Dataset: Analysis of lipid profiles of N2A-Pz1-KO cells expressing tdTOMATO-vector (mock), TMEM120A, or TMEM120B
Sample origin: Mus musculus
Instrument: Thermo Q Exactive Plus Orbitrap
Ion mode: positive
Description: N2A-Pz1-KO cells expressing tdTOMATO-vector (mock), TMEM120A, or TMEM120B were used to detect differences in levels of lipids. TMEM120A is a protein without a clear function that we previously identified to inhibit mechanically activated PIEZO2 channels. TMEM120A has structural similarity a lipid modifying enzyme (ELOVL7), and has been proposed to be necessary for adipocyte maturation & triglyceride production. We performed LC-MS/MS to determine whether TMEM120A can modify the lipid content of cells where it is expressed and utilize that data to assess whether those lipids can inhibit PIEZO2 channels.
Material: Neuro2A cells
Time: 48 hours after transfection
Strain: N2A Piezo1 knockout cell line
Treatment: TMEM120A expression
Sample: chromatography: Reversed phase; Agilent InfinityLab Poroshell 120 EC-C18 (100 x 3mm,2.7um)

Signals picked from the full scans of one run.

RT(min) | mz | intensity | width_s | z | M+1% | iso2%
17.87 | 974.9457 | 2.8e5 | 14 | 1 | 63 | 29
17.87 | 940.8674 | 2.5e5 | 16 | 1 | 76 | -
17.88 | 918.8820 | 3.7e5 | 16 | - | - | -
17.88 | 946.8779 | 1.8e5 | 14 | - | - | -
17.90 | 960.9299 | 3.2e5 | 14 | 1 | 74 | 26
17.90 | 873.8249 | 1.8e5 | 13 | 1 | 62 | 23
17.91 | 895.8072 | 8.5e5 | 15 | 1 | 62 | 21
17.91 | 919.8869 | 2.7e5 | 13 | - | - | -
17.98 | 911.8723 | 1.1e5 | 11 | - | - | -
17.99 | 852.8367 | 4.2e5 | 15 | 1 | 61 | 18
17.99 | 672.6555 | 9.2e4 | 11 | - | - | -
18.00 | 676.6074 | 3.8e5 | 13 | 1 | 26 | -
18.00 | 913.8180 | 2.7e5 | 12 | 1 | 59 | -
18.00 | 978.9408 | 1.3e5 | 11 | - | - | -
18.02 | 670.6488 | 5.9e5 | 11 | 1 | 51 | -
18.02 | 1005.9599 | 1.1e5 | 12 | - | - | -
18.03 | 917.8711 | 6.6e5 | 16 | - | - | -
18.03 | 921.8232 | 1.6e5 | 16 | 1 | 73 | -
18.03 | 702.6229 | 1.3e5 | 13 | - | - | -
18.04 | 675.6040 | 7.5e5 | 13 | - | - | -
18.04 | 698.6807 | 1.1e5 | 12 | - | - | -
18.04 | 992.9566 | 1.1e5 | 11 | - | - | -
18.04 | 1019.9756 | 1.0e5 | 13 | - | - | -
18.04 | 724.6958 | 9.4e4 | 11 | 1 | 59 | -
18.05 | 878.8523 | 6.4e5 | 14 | 1 | 64 | -
18.05 | 1004.9564 | 1.6e5 | 13 | - | - | -
18.07 | 939.8336 | 4.3e5 | 13 | 1 | 66 | -
18.08 | 701.6195 | 2.4e5 | 13 | - | - | -
18.08 | 1018.9722 | 1.3e5 | 12 | - | - | -
18.08 | 883.8077 | 1.2e5 | 12 | 1 | 78 | -
18.10 | 904.8680 | 3.2e5 | 15 | 1 | 66 | -
18.11 | 965.8492 | 3.1e5 | 13 | 1 | 63 | -
18.12 | 991.8652 | 9.6e4 | 13 | 1 | 69 | 31
18.13 | 986.9097 | 5.9e5 | 15 | 1 | 73 | 32
18.17 | 886.8364 | 1.2e5 | 11 | - | - | -
18.18 | 942.8836 | 2.0e5 | 18 | 1 | 69 | -
18.19 | 887.8399 | 9.1e4 | 10 | - | - | -
18.21 | 922.8785 | 1.5e5 | 21 | 1 | 72 | -
18.23 | 912.8523 | 1.4e5 | 12 | 1 | 71 | -
18.24 | 479.3920 | 9.3e4 | 416 | - | - | -
